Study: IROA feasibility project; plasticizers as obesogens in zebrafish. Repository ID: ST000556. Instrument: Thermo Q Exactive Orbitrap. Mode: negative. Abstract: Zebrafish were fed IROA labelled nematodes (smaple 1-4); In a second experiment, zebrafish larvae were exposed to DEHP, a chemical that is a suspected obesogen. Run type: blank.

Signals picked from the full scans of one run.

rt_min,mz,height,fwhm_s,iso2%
0.05,118.016,5.2e6,1,-
0.05,117.021,1.1e6,1,-
0.05,116.025,8.5e5,1,-
0.05,120.032,4.5e5,1,-
0.05,135.043,4.0e5,1,-
0.06,93.020,2.7e5,1,-
0.06,163.908,2.2e5,1,-
0.06,90.009,7.6e4,1,-
0.06,160.842,4.4e5,3,-
0.06,162.839,4.0e5,3,-
0.06,134.865,1.7e5,1,-
0.06,164.836,1.3e5,3,-
0.06,165.041,1.2e5,1,-
0.06,123.902,1.1e5,1,-
0.06,125.900,6.0e4,1,-
0.06,258.916,4.2e5,1,6
0.06,121.029,1.3e5,2,-
0.06,326.902,1.3e5,1,-
0.06,102.956,1.3e5,1,-
0.06,164.957,9.5e4,1,-
0.06,137.024,9.1e4,2,-
0.06,207.918,5.8e4,1,-
0.06,197.889,5.6e4,1,-
0.06,394.891,5.3e4,1,-
0.06,248.888,5.2e4,1,-
0.06,113.989,5.2e4,1,-
0.07,190.928,6.8e6,1,2
0.07,146.939,5.7e6,1,1
0.07,174.956,1.5e6,1,1
0.07,336.859,1.3e6,1,12
0.07,180.900,1.1e6,1,33
0.07,308.863,1.1e6,1,4
0.07,102.948,8.4e5,1,-
0.07,187.929,6.2e5,1,-
0.07,170.871,5.5e5,1,-
0.07,326.829,5.1e5,1,-
0.07,136.910,4.9e5,1,-
0.07,143.939,4.4e5,1,-
0.07,188.933,4.2e5,1,-
0.07,126.881,3.8e5,1,-
0.07,320.887,3.7e5,1,-
0.07,144.943,3.7e5,1,-
0.07,180.974,3.4e5,1,-
0.07,172.867,3.4e5,1,-
0.07,240.910,2.9e5,1,-
0.07,408.787,2.8e5,1,-
0.07,128.878,2.4e5,1,-
0.07,154.974,2.2e5,1,-
0.07,189.931,2.1e5,1,-
0.07,262.858,1.8e5,1,-
0.07,138.907,1.7e5,1,-
0.07,298.835,1.7e5,1,-
0.07,334.862,1.7e5,1,-
0.07,328.827,1.6e5,1,-
0.07,178.978,1.6e5,1,-
0.07,306.867,1.5e5,1,-
0.07,145.942,1.4e5,1,-
0.07,196.895,1.3e5,1,-
0.07,335.861,1.2e5,1,-
0.07,316.800,1.2e5,1,-
0.07,476.775,1.0e5,1,-
0.07,376.850,1.0e5,1,-
0.07,482.790,1.0e5,1,-
0.07,333.859,9.8e4,1,-
0.07,152.978,9.5e4,1,-
0.07,148.919,9.3e4,1,-
0.07,92.919,8.9e4,1,-
0.07,318.798,8.8e4,1,-
0.07,466.817,8.6e4,1,-
0.07,147.939,8.5e4,1,-
0.07,404.845,7.8e4,1,-
0.07,178.904,6.6e4,1,-
0.07,280.869,6.6e4,1,-
0.07,388.874,6.5e4,1,-
0.07,194.924,6.3e4,1,-
0.07,177.900,6.3e4,1,-
0.07,300.832,5.8e4,1,-
0.07,340.834,5.6e4,1,-
0.07,472.835,5.6e4,1,-
0.07,386.842,5.3e4,1,-
0.07,100.953,5.3e4,1,-
0.07,99.949,5.3e4,1,-
0.07,84.009,1.5e5,9,-
0.07,111.020,7.7e4,1,-
0.07,113.035,7.6e4,3,-
0.07,152.047,7.5e4,1,-
0.07,123.020,7.3e4,1,-
0.07,124.028,6.7e4,1,-
0.07,98.024,5.3e4,1,-
0.08,88.003,6.6e5,4,-
0.08,83.024,4.0e5,2,-
0.08,188.913,3.3e5,1,-
0.08,232.902,3.2e5,1,-
0.08,160.918,9.5e4,1,-
0.08,75.008,6.7e4,26,-
0.08,322.898,1.6e5,1,-
0.08,178.884,1.1e5,2,-
0.09,164.927,1.2e5,13,-
0.10,197.807,1.0e5,4,-
0.10,195.811,8.4e4,4,-
0.12,92.025,8.9e4,3,-
0.14,92.025,9.9e4,1,-
0.14,90.992,1.4e5,5,-
0.16,90.992,1.6e5,1,-
0.16,92.025,1.1e5,2,-
0.17,85.004,4.1e5,28,-
0.17,100.004,4.2e5,34,-
0.17,103.014,5.2e4,48,-
0.18,72.992,2.8e5,34,-
0.22,92.025,7.5e4,1,-
0.23,89.076,6.3e4,2,-
0.24,92.025,7.1e4,6,-
0.24,88.899,6.6e4,2,-
0.24,89.075,8.4e4,2,-
0.28,88.983,1.4e5,2,-
0.31,89.075,7.6e4,1,-
0.31,88.899,6.5e4,2,-
0.33,88.965,9.6e4,8,-
0.36,89.991,4.7e5,31,-
0.40,89.075,8.8e4,2,-
0.40,88.899,7.1e4,3,-
0.43,89.075,7.8e4,1,-
0.44,88.899,7.7e4,1,-
0.44,88.965,9.4e4,4,-
0.48,88.983,1.2e5,2,-
0.50,88.966,8.5e4,2,-
0.53,89.075,8.4e4,3,-
0.53,88.899,8.8e4,2,-
0.55,88.983,1.6e5,3,-
0.56,88.901,5.1e4,2,-
0.57,202.941,4.8e5,3,-
0.57,176.962,1.4e5,3,-
0.57,150.983,1.1e5,3,-
0.57,178.978,4.7e5,3,-
0.57,206.972,1.0e5,3,-
0.57,160.842,6.6e4,4,-
0.58,162.839,5.7e4,4,-
0.59,152.978,1.8e5,3,-
0.59,262.935,1.4e5,28,-
0.59,170.833,9.6e4,3,-
0.59,218.946,1.6e5,30,-
0.59,172.940,1.0e5,22,-
0.59,168.836,7.5e4,2,-
0.59,172.831,7.3e4,3,-
0.59,222.947,7.2e4,3,-
0.59,178.958,7.0e4,2,-
0.60,306.926,3.3e5,31,-
0.60,146.961,1.3e5,32,-
0.60,150.962,9.7e4,3,-
0.61,88.983,1.4e5,2,-
0.64,242.943,1.4e5,4,-
0.64,310.930,7.9e4,3,-
0.64,164.957,7.7e4,4,-
0.64,240.928,6.8e4,7,-
0.64,290.935,2.4e5,2,-
0.64,450.907,1.1e5,2,-
0.64,238.931,7.7e4,2,-
0.64,378.919,7.4e4,3,-
0.64,518.896,6.4e4,2,-
0.64,340.937,5.7e4,3,-
0.65,112.985,4.5e6,3,1
0.65,156.975,1.5e6,3,-
0.65,110.970,1.2e6,4,-
0.65,248.960,9.7e5,2,2
0.65,312.942,7.1e5,3,-
0.65,316.947,6.1e5,2,3
0.65,246.944,5.9e5,2,-
0.65,424.920,4.2e5,3,5
0.65,314.932,3.8e5,2,-
0.65,84.990,3.3e5,3,-
0.65,384.936,3.2e5,2,-
0.65,452.921,2.6e5,2,5
0.65,228.959,2.4e5,4,-
0.65,536.897,2.1e5,2,-
0.65,224.963,2.0e5,3,-
0.65,334.924,1.6e5,3,-
0.65,446.902,1.5e5,2,-
0.65,520.909,1.4e5,2,-
0.65,128.980,1.4e5,3,-
0.65,268.953,1.4e5,3,-
0.65,358.921,1.2e5,2,-
0.65,648.876,1.1e5,2,13
0.65,382.921,1.1e5,2,-
0.65,588.895,9.4e4,2,-
0.65,402.912,7.3e4,2,-
0.65,448.892,5.8e4,2,-
0.65,308.914,5.5e4,3,-
0.65,200.965,2.8e6,3,2
0.65,180.973,6.6e5,2,1
0.65,380.904,9.8e4,2,-
0.65,104.954,5.9e4,3,-
0.65,102.956,1.6e5,3,-
0.65,146.946,7.1e4,4,-
0.65,216.938,5.9e4,3,-
0.66,128.959,5.7e4,3,-
0.69,220.939,4.2e5,4,-
0.69,88.965,1.1e5,4,-
0.69,96.960,3.1e5,3,-
0.69,298.916,1.0e5,2,-
0.70,140.986,1.0e5,3,-
